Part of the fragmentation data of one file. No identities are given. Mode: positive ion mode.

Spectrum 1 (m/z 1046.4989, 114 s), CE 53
122.9245 [0.69] 206.8858 [1.00] 251.0309 [0.05] 290.8471 [0.83] 292.8447 [0.03] 374.8078 [0.08] 458.7700 [0.59] 542.7308 [0.65] 626.6919 [0.09] 710.6557 [0.06] 794.6186 [0.06] 878.5803 [0.05] 962.5426 [0.05]

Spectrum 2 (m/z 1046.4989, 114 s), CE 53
122.9245 [0.71] 206.8858 [1.00] 208.8844 [0.03] 251.0311 [0.08] 290.8471 [0.83] 292.8463 [0.04] 374.8084 [0.09] 458.7698 [0.59] 542.7310 [0.64] 626.6934 [0.07] 710.6567 [0.05] 794.6209 [0.05] 878.5712 [0.04] 962.5353 [0.03]

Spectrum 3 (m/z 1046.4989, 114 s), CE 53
122.9246 [0.77] 206.8859 [1.00] 251.0308 [0.08] 290.8473 [0.90] 292.8456 [0.04] 374.8092 [0.10] 455.9752 [0.05] 458.7700 [0.66] 542.7313 [0.72] 626.6928 [0.09] 710.6544 [0.07] 794.6150 [0.06] 878.5765 [0.06] 962.5394 [0.04]

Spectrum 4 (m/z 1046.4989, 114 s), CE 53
122.9245 [0.71] 206.8858 [1.00] 251.0305 [0.06] 290.8471 [0.83] 292.8463 [0.04] 374.8078 [0.07] 458.7695 [0.54] 542.7312 [0.66] 626.6931 [0.08] 710.6509 [0.06] 794.6201 [0.05] 878.5756 [0.05] 962.5419 [0.04]

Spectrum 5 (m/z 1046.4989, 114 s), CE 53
122.9246 [0.77] 206.8860 [1.00] 290.8474 [0.90] 374.8083 [0.10] 458.7701 [0.62] 542.7312 [0.70] 626.6944 [0.08] 710.6530 [0.07] 794.6143 [0.06] 878.5767 [0.06] 962.5334 [0.06]

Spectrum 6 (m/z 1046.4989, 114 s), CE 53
122.9246 [0.72] 206.8860 [1.00] 251.0317 [0.04] 290.8475 [0.89] 292.8462 [0.04] 374.8088 [0.08] 458.7706 [0.58] 542.7317 [0.69] 626.6961 [0.09] 710.6513 [0.05] 794.6152 [0.05] 878.5815 [0.05] 962.5397 [0.05]

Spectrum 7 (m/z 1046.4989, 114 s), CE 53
122.9245 [0.75] 206.8858 [1.00] 251.0317 [0.06] 290.8472 [0.87] 292.8444 [0.03] 374.8082 [0.08] 458.7699 [0.59] 542.7310 [0.65] 626.6926 [0.08] 710.6552 [0.06] 794.6161 [0.05] 878.5731 [0.05] 962.5344 [0.05]

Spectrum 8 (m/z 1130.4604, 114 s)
206.8857 [0.62] 208.8838 [0.13] 290.8470 [1.00] 292.8450 [0.29] 374.8083 [0.13] 376.8062 [0.05] 458.7697 [0.34] 460.7679 [0.14] 542.7310 [0.47] 544.7292 [0.24] 546.7274 [0.05] 626.6924 [0.19] 628.6907 [0.12] 710.6536 [0.19] 711.6546 [0.06] 712.6521 [0.13] 753.6337 [0.06] 794.6149 [0.16] 795.6151 [0.07] 796.6134 [0.14] 837.5948 [0.05] 878.5762 [0.13] 879.5764 [0.06] 880.5746 [0.12] 962.5377 [0.09] 964.5361 [0.09] 1046.4988 [0.06] 1048.4971 [0.06]

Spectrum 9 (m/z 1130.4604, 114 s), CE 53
122.9245 [0.73] 206.8858 [1.00] 290.8473 [0.92] 292.8459 [0.06] 374.8083 [0.07] 455.9739 [0.03] 458.7699 [0.46] 542.7311 [0.63] 626.6951 [0.10] 710.6537 [0.08] 794.6191 [0.07] 878.5765 [0.08] 962.5388 [0.09] 1046.5022 [0.06] 1130.4629 [0.05]

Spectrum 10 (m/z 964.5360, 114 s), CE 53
122.9245 [0.83] 124.9227 [0.15] 206.8858 [1.00] 208.8840 [0.29] 251.0306 [0.26] 290.8472 [0.83] 292.8455 [0.32] 334.9920 [0.07] 374.8088 [0.10] 376.8060 [0.04] 418.9548 [0.04] 458.7699 [0.45] 460.7681 [0.40] 542.7310 [0.29] 544.7298 [0.34] 794.6126 [0.04] 796.6101 [0.03]

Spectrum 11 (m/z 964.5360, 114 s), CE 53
122.9245 [0.86] 124.9225 [0.13] 206.8859 [1.00] 208.8841 [0.34] 251.0311 [0.14] 290.8474 [0.80] 292.8455 [0.36] 334.9918 [0.03] 374.8095 [0.09] 376.8076 [0.06] 458.7701 [0.43] 460.7686 [0.41] 542.7309 [0.27] 544.7302 [0.34] 626.6923 [0.03] 796.6148 [0.04] 880.5718 [0.04]

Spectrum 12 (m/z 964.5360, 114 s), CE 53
122.9245 [0.92] 124.9225 [0.15] 206.8859 [1.00] 208.8846 [0.25] 208.9725 [0.24] 251.0309 [0.49] 252.0322 [0.04] 290.8473 [0.79] 292.8458 [0.32] 292.9330 [0.09] 334.9919 [0.10] 374.8108 [0.08] 376.8079 [0.05] 376.8966 [0.05] 418.9555 [0.08] 455.9748 [0.06] 458.7705 [0.50] 460.7697 [0.42] 460.8560 [0.06] 463.0995 [0.03] 542.7313 [0.27] 544.7293 [0.32] 544.8208 [0.04] 586.8771 [0.04] 626.6856 [0.03] 670.8384 [0.04]

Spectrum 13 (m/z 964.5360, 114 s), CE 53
122.9245 [0.89] 124.9225 [0.16] 206.8859 [1.00] 208.8840 [0.30] 251.0307 [0.12] 290.8472 [0.78] 292.8454 [0.33] 334.9922 [0.03] 374.8081 [0.09] 376.8065 [0.06] 458.7705 [0.47] 460.7682 [0.41] 542.7307 [0.28] 544.7303 [0.32] 628.6923 [0.03] 710.6563 [0.04]

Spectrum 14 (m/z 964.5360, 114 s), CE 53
122.9245 [0.86] 124.9227 [0.17] 206.8858 [1.00] 208.8840 [0.29] 251.0300 [0.08] 290.8472 [0.74] 292.8454 [0.36] 374.8089 [0.08] 376.8064 [0.05] 458.7703 [0.48] 460.7677 [0.41] 542.7310 [0.32] 544.7301 [0.32] 626.6945 [0.03] 710.6520 [0.04] 796.6132 [0.04]

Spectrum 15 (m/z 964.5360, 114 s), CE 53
122.9245 [0.95] 124.9224 [0.15] 206.8859 [1.00] 208.8842 [0.31] 251.0308 [0.16] 290.8474 [0.81] 292.8457 [0.36] 374.8086 [0.09] 376.8076 [0.05] 458.7699 [0.46] 460.7685 [0.45] 542.7314 [0.29] 544.7303 [0.33] 628.6907 [0.03] 710.6583 [0.04] 712.6549 [0.03] 796.6154 [0.04] 880.5720 [0.03]

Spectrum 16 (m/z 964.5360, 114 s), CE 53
122.9245 [0.84] 124.9225 [0.18] 206.8858 [1.00] 208.8840 [0.30] 251.0307 [0.17] 290.8473 [0.81] 292.8457 [0.36] 334.9927 [0.04] 374.8075 [0.10] 376.8073 [0.06] 418.9521 [0.03] 458.7700 [0.45] 460.7690 [0.42] 542.7316 [0.30] 544.7297 [0.41] 628.6924 [0.04] 710.6510 [0.05] 712.6564 [0.05] 794.6185 [0.03] 796.6159 [0.03]

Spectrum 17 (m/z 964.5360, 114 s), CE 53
122.9245 [0.87] 124.9226 [0.17] 206.8859 [1.00] 208.8839 [0.32] 251.0310 [0.16] 290.8471 [0.73] 291.8513 [0.04] 292.8455 [0.32] 334.9908 [0.03] 374.8088 [0.08] 376.8071 [0.05] 458.7701 [0.40] 460.7683 [0.38] 542.7314 [0.25] 544.7296 [0.30] 712.6516 [0.03]

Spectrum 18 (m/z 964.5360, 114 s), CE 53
122.9245 [0.91] 124.9225 [0.17] 206.8859 [1.00] 208.8840 [0.32] 251.0306 [0.12] 290.8473 [0.75] 292.8455 [0.35] 334.9933 [0.04] 374.8073 [0.06] 376.8036 [0.04] 418.9554 [0.04] 458.7698 [0.39] 460.7681 [0.38] 542.7311 [0.26] 544.7307 [0.30] 712.6497 [0.03]

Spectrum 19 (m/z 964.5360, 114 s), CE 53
122.9246 [0.94] 124.9225 [0.16] 206.8860 [1.00] 208.8844 [0.34] 251.0306 [0.04] 290.8473 [0.80] 292.8456 [0.34] 374.8107 [0.09] 376.8083 [0.04] 458.7703 [0.44] 460.7686 [0.39] 542.7310 [0.29] 544.7303 [0.30] 628.6908 [0.04] 712.6554 [0.04] 796.6116 [0.03]

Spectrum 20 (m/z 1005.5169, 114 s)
122.9244 [0.77] 124.9225 [0.12] 206.8857 [0.62] 208.8838 [0.13] 290.8470 [1.00] 292.8450 [0.29] 374.8083 [0.13] 458.7697 [0.34] 460.7679 [0.14] 542.7310 [0.47] 544.7292 [0.24] 546.7274 [0.05] 626.6924 [0.19] 628.6907 [0.12] 710.6536 [0.19] 711.6546 [0.06] 712.6521 [0.13] 753.6337 [0.06] 794.6149 [0.16] 795.6151 [0.07] 796.6134 [0.14] 837.5948 [0.05] 878.5762 [0.13] 879.5764 [0.06] 880.5746 [0.12] 962.5377 [0.09] 963.5374 [0.05] 964.5361 [0.09]

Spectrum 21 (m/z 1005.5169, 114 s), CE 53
206.8859 [0.85] 208.8840 [0.10] 208.9723 [0.11] 251.0311 [0.11] 290.8473 [1.00] 291.8509 [0.04] 292.8457 [0.19] 292.9333 [0.06] 374.8086 [0.08] 418.9547 [0.03] 455.9741 [0.04] 458.7709 [0.27] 460.7700 [0.08] 542.7322 [0.22] 544.7324 [0.08] 626.6954 [0.06] 710.6530 [0.09] 712.6491 [0.05] 794.6150 [0.11] 796.6058 [0.06] 878.5789 [0.10] 880.5717 [0.09] 962.5348 [0.10] 964.5339 [0.09]

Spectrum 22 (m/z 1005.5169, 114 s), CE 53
206.8859 [0.80] 208.8842 [0.10] 208.9726 [0.24] 251.0306 [0.21] 290.8474 [1.00] 292.8450 [0.17] 292.9341 [0.13] 334.9914 [0.04] 374.8080 [0.06] 376.8947 [0.06] 418.9563 [0.04] 455.9712 [0.04] 458.7701 [0.30] 460.7688 [0.10] 542.7309 [0.24] 544.7314 [0.05] 586.8732 [0.05] 626.6960 [0.06] 710.6528 [0.08] 712.6517 [0.04] 794.6115 [0.11] 796.6153 [0.05] 878.5776 [0.11] 880.5737 [0.09] 962.5361 [0.09] 964.5453 [0.07]

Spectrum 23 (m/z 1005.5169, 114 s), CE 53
206.8858 [0.74] 208.8839 [0.10] 251.0316 [0.04] 290.8472 [1.00] 291.8515 [0.03] 292.8456 [0.22] 374.8092 [0.08] 458.7697 [0.27] 460.7679 [0.09] 542.7314 [0.21] 544.7302 [0.09] 626.6942 [0.05] 710.6515 [0.08] 712.6508 [0.05] 794.6168 [0.12] 796.6130 [0.07] 878.5759 [0.10] 880.5771 [0.09] 962.5396 [0.10] 964.5347 [0.09]

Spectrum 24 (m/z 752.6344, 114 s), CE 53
122.9245 [1.00] 124.9226 [0.03] 206.8859 [0.99] 208.8842 [0.04] 290.8473 [0.80] 292.8460 [0.06] 374.8099 [0.06] 455.9729 [0.07] 458.7701 [0.32] 460.7669 [0.03] 542.7313 [0.33] 544.7275 [0.03] 626.6909 [0.04]

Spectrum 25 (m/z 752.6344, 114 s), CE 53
122.9245 [0.98] 124.9225 [0.05] 206.8858 [1.00] 208.8842 [0.06] 290.8472 [0.81] 292.8459 [0.06] 374.8078 [0.07] 455.9728 [0.07] 458.7699 [0.37] 460.7683 [0.03] 542.7313 [0.36] 544.7280 [0.04] 626.6904 [0.04] 710.6534 [0.04]

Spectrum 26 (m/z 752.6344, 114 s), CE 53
122.9245 [1.00] 206.8859 [0.94] 208.8847 [0.05] 290.8473 [0.74] 292.8457 [0.05] 374.8075 [0.06] 455.9748 [0.05] 458.7700 [0.30] 460.7693 [0.04] 542.7316 [0.31] 544.7317 [0.03] 626.6940 [0.03]

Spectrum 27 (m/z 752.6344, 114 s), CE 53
122.9245 [0.98] 124.9222 [0.03] 206.8858 [1.00] 208.8836 [0.04] 290.8472 [0.79] 292.8449 [0.05] 374.8083 [0.07] 455.9716 [0.04] 458.7702 [0.32] 542.7310 [0.35] 544.7312 [0.04] 626.6947 [0.05] 710.6536 [0.03]

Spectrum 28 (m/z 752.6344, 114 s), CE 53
122.9245 [1.00] 124.9226 [0.04] 206.8859 [0.96] 208.8835 [0.06] 290.8472 [0.80] 292.8461 [0.06] 374.8080 [0.07] 455.9737 [0.07] 458.7699 [0.31] 460.7679 [0.04] 542.7310 [0.31] 544.7310 [0.04] 626.6879 [0.04]

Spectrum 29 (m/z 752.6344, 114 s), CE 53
122.9245 [0.98] 124.9225 [0.04] 206.8858 [1.00] 208.8839 [0.07] 290.8472 [0.88] 292.8450 [0.06] 374.8085 [0.08] 455.9741 [0.07] 458.7701 [0.34] 460.7659 [0.03] 542.7311 [0.31] 544.7319 [0.05] 626.6917 [0.04] 710.6541 [0.04]

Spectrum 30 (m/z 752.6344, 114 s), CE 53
122.9245 [1.00] 206.8859 [1.00] 208.8846 [0.05] 290.8473 [0.76] 292.8459 [0.06] 374.8084 [0.07] 455.9736 [0.08] 458.7700 [0.33] 460.7689 [0.04] 542.7309 [0.32] 544.7267 [0.04] 626.6886 [0.04]

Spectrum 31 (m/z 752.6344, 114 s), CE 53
122.9244 [0.95] 124.9228 [0.03] 206.8858 [1.00] 208.8844 [0.06] 290.8471 [0.83] 292.8445 [0.07] 374.8080 [0.07] 455.9733 [0.08] 458.7701 [0.34] 460.7672 [0.05] 542.7313 [0.33] 544.7274 [0.04] 626.6958 [0.04]

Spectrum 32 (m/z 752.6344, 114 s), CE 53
122.9245 [1.00] 124.9224 [0.04] 206.8860 [1.00] 208.8838 [0.05] 290.8473 [0.81] 292.8448 [0.06] 374.8082 [0.07] 455.9747 [0.07] 458.7702 [0.37] 460.7701 [0.04] 542.7316 [0.35] 544.7296 [0.04] 626.6934 [0.05] 710.6510 [0.03]

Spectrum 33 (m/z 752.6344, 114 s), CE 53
122.9245 [0.96] 206.8859 [1.00] 208.8846 [0.05] 290.8473 [0.79] 292.8459 [0.04] 374.8091 [0.07] 458.7703 [0.35] 460.7735 [0.04] 542.7311 [0.34] 544.7296 [0.04] 626.6954 [0.04] 710.6562 [0.04]

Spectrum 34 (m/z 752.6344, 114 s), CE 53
122.9245 [1.00] 206.8859 [0.95] 208.8848 [0.04] 290.8473 [0.83] 292.8459 [0.05] 374.8084 [0.06] 455.9728 [0.05] 458.7703 [0.35] 460.7698 [0.04] 542.7311 [0.34] 626.6954 [0.05] 710.6572 [0.03]

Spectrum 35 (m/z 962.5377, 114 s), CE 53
122.9245 [0.77] 206.8859 [1.00] 251.0309 [0.06] 290.8473 [0.83] 374.8093 [0.11] 458.7701 [0.71] 542.7314 [0.46] 626.6965 [0.04] 710.6559 [0.04] 794.6080 [0.04] 878.5847 [0.03]

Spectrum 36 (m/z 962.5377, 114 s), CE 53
122.9245 [0.77] 206.8858 [1.00] 251.0301 [0.05] 290.8472 [0.81] 374.8082 [0.11] 458.7700 [0.70] 542.7311 [0.48] 794.6176 [0.04]

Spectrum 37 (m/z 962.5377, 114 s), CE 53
122.9245 [0.77] 206.8858 [1.00] 251.0302 [0.05] 290.8474 [0.86] 374.8085 [0.10] 458.7703 [0.70] 542.7316 [0.50] 626.6957 [0.04] 710.6524 [0.03] 794.6201 [0.05]

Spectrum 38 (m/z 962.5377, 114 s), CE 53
122.9245 [0.79] 206.8858 [1.00] 208.9730 [0.04] 251.0309 [0.21] 253.0295 [0.03] 290.8472 [0.89] 374.8089 [0.11] 455.9754 [0.04] 458.7697 [0.75] 542.7314 [0.49] 626.6920 [0.04]

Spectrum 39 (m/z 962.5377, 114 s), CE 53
122.9245 [0.78] 206.8859 [1.00] 290.8472 [0.83] 374.8087 [0.10] 458.7701 [0.64] 542.7311 [0.46] 626.6949 [0.04] 710.6512 [0.03] 794.6109 [0.04]

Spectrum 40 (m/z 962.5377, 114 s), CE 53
122.9245 [0.79] 206.8858 [1.00] 251.0303 [0.06] 290.8473 [0.83] 374.8088 [0.10] 458.7700 [0.70] 542.7314 [0.47] 626.6932 [0.03] 710.6542 [0.03] 794.6163 [0.04]

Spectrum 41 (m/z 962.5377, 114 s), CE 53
122.9245 [0.74] 206.8859 [1.00] 251.0316 [0.04] 290.8473 [0.82] 374.8090 [0.12] 458.7700 [0.66] 542.7313 [0.46] 626.7003 [0.04]

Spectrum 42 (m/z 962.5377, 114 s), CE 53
122.9245 [0.79] 206.8859 [1.00] 251.0296 [0.04] 290.8474 [0.85] 374.8089 [0.10] 458.7699 [0.71] 542.7311 [0.52] 626.6976 [0.04] 710.6551 [0.04] 794.6111 [0.03] 878.5742 [0.03]

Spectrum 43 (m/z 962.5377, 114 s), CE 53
122.9245 [0.79] 206.8859 [1.00] 251.0305 [0.03] 290.8473 [0.90] 374.8087 [0.11] 458.7704 [0.74] 542.7311 [0.51] 626.6926 [0.04] 710.6580 [0.04] 794.6129 [0.04] 878.5797 [0.04]

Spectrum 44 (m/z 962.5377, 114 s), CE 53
122.9245 [0.77] 206.8859 [1.00] 251.0308 [0.05] 290.8473 [0.79] 374.8081 [0.10] 458.7700 [0.67] 542.7313 [0.47] 626.6867 [0.04] 710.6520 [0.04] 794.6179 [0.03]

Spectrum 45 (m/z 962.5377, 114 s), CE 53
122.9245 [0.72] 206.8859 [1.00] 251.0306 [0.05] 290.8473 [0.80] 374.8091 [0.11] 458.7702 [0.66] 542.7312 [0.49] 626.6931 [0.04] 710.6528 [0.04] 794.6116 [0.03]

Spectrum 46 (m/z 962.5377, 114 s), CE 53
122.9245 [0.77] 206.8859 [1.00] 251.0314 [0.05] 290.8472 [0.86] 374.8083 [0.11] 458.7698 [0.74] 542.7313 [0.50] 626.6964 [0.04] 710.6566 [0.04] 794.6121 [0.03]

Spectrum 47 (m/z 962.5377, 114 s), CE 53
122.9245 [0.76] 206.8858 [1.00] 251.0318 [0.04] 290.8471 [0.87] 374.8080 [0.11] 458.7697 [0.74] 542.7311 [0.51] 626.6921 [0.05] 710.6528 [0.05] 794.6160 [0.04]

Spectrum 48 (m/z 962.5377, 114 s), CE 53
122.9245 [0.79] 206.8859 [1.00] 251.0302 [0.05] 290.8473 [0.90] 292.8455 [0.04] 374.8094 [0.11] 458.7698 [0.77] 542.7311 [0.53] 626.6932 [0.05] 710.6543 [0.04] 794.6125 [0.03] 878.5743 [0.04]

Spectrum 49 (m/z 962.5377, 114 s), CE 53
122.9245 [0.80] 206.8859 [1.00] 251.0295 [0.04] 290.8473 [0.82] 292.8470 [0.03] 374.8087 [0.13] 458.7697 [0.71] 542.7310 [0.47] 626.6912 [0.05] 710.6542 [0.03] 794.6226 [0.04]

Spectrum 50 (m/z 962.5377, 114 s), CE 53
122.9245 [0.76] 206.8858 [1.00] 251.0311 [0.07] 290.8472 [0.83] 374.8091 [0.12] 458.7700 [0.67] 542.7313 [0.47] 626.6922 [0.04] 710.6458 [0.04]

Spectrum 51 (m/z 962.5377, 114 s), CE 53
122.9246 [0.76] 206.8860 [1.00] 251.0306 [0.05] 290.8475 [0.85] 374.8086 [0.11] 458.7703 [0.72] 542.7313 [0.48] 626.6945 [0.04] 710.6547 [0.03]
